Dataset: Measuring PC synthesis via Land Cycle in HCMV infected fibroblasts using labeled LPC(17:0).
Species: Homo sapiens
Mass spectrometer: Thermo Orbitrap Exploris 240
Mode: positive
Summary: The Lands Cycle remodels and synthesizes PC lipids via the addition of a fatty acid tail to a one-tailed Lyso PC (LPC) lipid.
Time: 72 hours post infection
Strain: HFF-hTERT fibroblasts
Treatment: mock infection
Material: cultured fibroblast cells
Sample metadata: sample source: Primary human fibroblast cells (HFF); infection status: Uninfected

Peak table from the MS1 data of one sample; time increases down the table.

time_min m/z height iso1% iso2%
2.47 556.2745 1.7e5 - -
2.47 1286.1467 1.4e5 - -
2.47 766.9738 1.2e5 - -
2.48 874.2536 5.2e5 51 -
2.48 210.1934 1.5e5 - -
2.48 624.4529 1.1e5 - -
2.49 760.2195 3.6e5 - -
2.49 711.0120 2.5e5 - -
2.49 273.0909 2.1e5 - -
2.49 581.1442 1.2e5 - -
2.51 668.1061 4.4e5 - -
2.51 436.2693 2.3e5 - -
2.51 641.1948 2.2e5 - -
2.51 720.0479 1.8e5 - -
2.51 307.2476 1.4e5 - -
2.52 637.2101 2.7e5 - -
2.52 952.2285 2.2e5 - -
2.52 975.1152 2.1e5 - -
2.52 489.1541 2.0e5 - -
2.52 342.1990 1.7e5 - -
2.52 1343.1028 1.5e5 - -
2.52 506.1808 1.4e5 - -
2.53 661.0862 6.6e5 53 -
2.53 608.1758 3.4e5 - -
2.53 489.1948 1.5e5 - -
2.53 449.1205 1.3e5 - -
2.53 437.2725 1.2e5 - -
2.53 355.0696 1.2e5 - -
2.55 730.0765 1.8e5 - -
2.55 760.1860 1.6e5 - -
2.55 612.1808 1.5e5 - -
2.55 623.1769 1.2e5 - -
2.56 288.2532 4.3e5 - -
2.56 1189.3000 1.4e5 - -
2.56 249.1832 1.3e5 - -
2.56 489.2246 1.2e5 - -
2.56 687.1998 1.2e5 - -
2.56 207.0651 9.3e4 - -
2.58 1243.2302 1.9e5 - -
2.58 1380.3400 1.3e5 - -
2.58 603.1277 1.2e5 - -
2.58 1174.2971 1.1e5 - -
2.59 277.1797 3.2e5 - -
2.59 783.0196 2.0e5 - -
2.59 725.0615 1.7e5 - -
2.59 1238.2131 1.1e5 - -
2.59 637.1907 8.9e4 - -
2.60 813.2008 3.5e5 - -
2.60 650.2230 2.0e5 - -
2.60 609.1791 1.3e5 - -
2.60 238.1437 1.2e5 - -
2.62 221.1172 2.2e5 - -
2.62 555.1257 1.5e5 - -
2.62 363.2318 1.5e5 - -
2.62 933.2721 1.3e5 - -
2.62 289.2565 1.1e5 - -
2.62 675.0452 7.4e4 - -
2.63 387.0983 1.7e5 - -
2.63 734.5522 1.2e5 - -
2.63 317.2262 8.8e4 - -
2.64 516.2433 5.6e5 49 -
2.64 914.3214 3.8e5 58 -
2.64 209.1172 1.6e5 - -
2.64 641.1035 1.5e5 - -
2.64 787.0315 1.5e5 - -
2.64 645.1086 1.3e5 - -
2.64 381.1671 1.2e5 - -
2.64 395.2062 1.1e5 - -
2.64 855.0185 9.7e4 - -
2.64 699.2545 9.0e4 - -
2.64 953.2316 8.0e4 - -
2.66 851.1568 1.7e5 - -
2.66 551.1738 1.2e5 - -
2.66 777.0027 1.0e5 - -
2.67 837.1891 2.8e5 - -
2.67 371.1012 1.4e5 - -
2.67 768.9707 1.0e5 - -
2.68 803.0772 1.2e5 - -
2.68 1286.1480 9.9e4 - -
2.70 1066.2970 2.8e5 - -
2.70 793.0483 1.8e5 - -
2.70 785.0166 1.0e5 - -
2.70 700.0667 1.0e5 - -
2.70 1424.3655 9.4e4 - -
2.71 404.2067 8.5e4 - -
2.73 669.1086 1.2e5 - -
2.73 624.1702 1.0e5 - -
2.73 879.2091 1.0e5 - -
2.74 1381.3437 1.2e5 - -
2.74 249.1827 1.1e5 - -
2.74 710.0186 7.9e4 - -
2.74 530.2384 7.4e4 - -
2.75 390.1700 2.1e5 - -
2.75 490.1705 6.4e4 - -
2.75 865.0472 6.2e4 - -
2.77 791.5910 2.2e5 - -
2.77 769.1747 1.2e5 - -
2.77 741.0463 1.0e5 - -
2.77 814.2043 1.0e5 - -
2.77 534.1475 6.0e4 - -
2.78 237.1849 1.1e5 - -
2.78 1072.2549 7.4e4 - -
2.78 1232.3241 6.5e4 - -
2.78 619.1807 5.9e4 - -
2.79 871.2987 1.2e5 - -
2.81 790.5878 4.2e5 - -
2.81 789.2105 1.5e5 - -
2.81 1144.2705 7.4e4 - -
2.81 766.9740 6.5e4 - -
2.81 792.5940 5.8e4 - -
2.82 761.2187 1.2e5 - -
2.84 900.3063 9.1e4 - -
2.85 1067.3004 1.6e5 - -
2.85 952.2643 5.5e4 - -
2.85 817.2202 5.2e4 - -
2.86 1381.3440 6.8e4 - -
2.86 716.0360 5.8e4 - -
2.86 238.1437 5.6e4 - -
2.86 249.1849 4.7e4 - -
2.88 870.2954 1.8e5 - -
2.88 315.1954 9.5e4 - -
2.88 395.2065 5.0e4 - -
2.88 327.1743 4.7e4 - -
2.89 404.2067 8.9e4 - -
2.89 387.2849 8.0e4 - -
2.89 391.1734 5.4e4 - -
2.90 200.2009 4.2e5 22 -
2.92 283.0786 7.5e4 - -
2.96 840.5668 7.0e4 67 -
2.99 884.5925 4.8e4 - -
3.00 345.1849 2.4e5 - -
3.01 795.2073 5.3e4 71 -
3.04 491.1677 5.8e4 36 -
3.05 486.2123 1.9e5 24 -
3.05 796.5410 1.2e5 44 -
3.05 251.1430 4.8e4 - -
3.12 708.4890 2.5e5 32 -
3.12 383.2041 2.3e5 - -
3.12 752.5150 1.8e5 39 -
3.12 361.2221 1.8e5 30 -
3.12 357.1470 1.1e5 19 -
3.12 1025.2788 1.1e5 - -
3.12 1106.3643 9.2e4 60 -
3.12 259.1539 7.0e4 - -
3.14 1027.2256 4.9e5 58 -
3.14 664.4630 2.6e5 41 -
3.14 332.3311 1.3e5 24 -
3.14 876.1347 1.1e5 - -
3.14 469.1858 7.8e4 33 -
3.14 849.6328 7.3e4 - -
3.15 849.1158 1.8e5 - -
3.15 346.1882 6.6e4 - -
3.15 851.1117 5.3e4 49 -
3.18 200.2009 3.4e5 - -
3.18 301.1409 1.1e5 21 -
3.19 1024.2764 3.4e5 - -
3.19 619.1808 1.3e5 - -
3.21 636.2074 6.2e5 41 -
3.21 848.6294 1.3e5 - -
3.22 641.1628 1.9e5 46 10
3.22 1029.2317 9.6e4 - -
3.23 399.2507 3.6e5 - -
3.23 620.4367 2.5e5 39 9
3.23 576.4106 2.4e5 - -
3.23 620.1840 4.7e4 - -
3.26 282.2790 5.9e4 - -
3.29 400.2540 7.7e4 - -
3.30 577.4140 7.0e4 - -
3.31 371.1627 1.1e5 - -
3.31 533.3879 5.3e4 - -
3.36 532.3845 1.8e5 - -
3.41 444.3320 9.8e4 27 -
3.42 488.3582 1.0e5 - -
3.49 383.2793 6.0e4 - -
3.52 356.2795 8.1e4 - -
3.52 877.1382 5.0e4 - -
3.53 400.3058 1.5e5 29 -
3.53 468.3085 6.5e4 - -
3.56 872.2749 5.3e4 58 -
3.58 870.2957 2.5e5 47 -
3.58 859.1444 1.4e5 - -
3.58 906.6711 6.8e4 59 -
3.58 496.3034 5.5e4 - -
3.58 856.2798 5.4e4 - -
3.59 853.1279 8.2e4 46 -
3.59 850.1192 7.5e4 - -
3.60 807.1314 3.8e5 49 -
3.62 769.1748 2.3e5 57 17
3.63 921.1150 5.5e4 56 -
3.67 860.1481 6.9e4 - -
3.75 1216.3191 1.2e5 - -
3.79 1214.3130 4.2e5 70 -
3.79 1219.2692 8.7e4 74 38
3.93 425.2146 1.6e5 - -
3.95 329.2111 1.1e5 - -
3.95 329.1594 6.0e4 - -
4.01 494.3241 1.9e5 - -
4.03 528.2720 6.9e4 - -
4.11 302.3053 5.7e4 - -
4.12 403.2327 1.8e5 - -
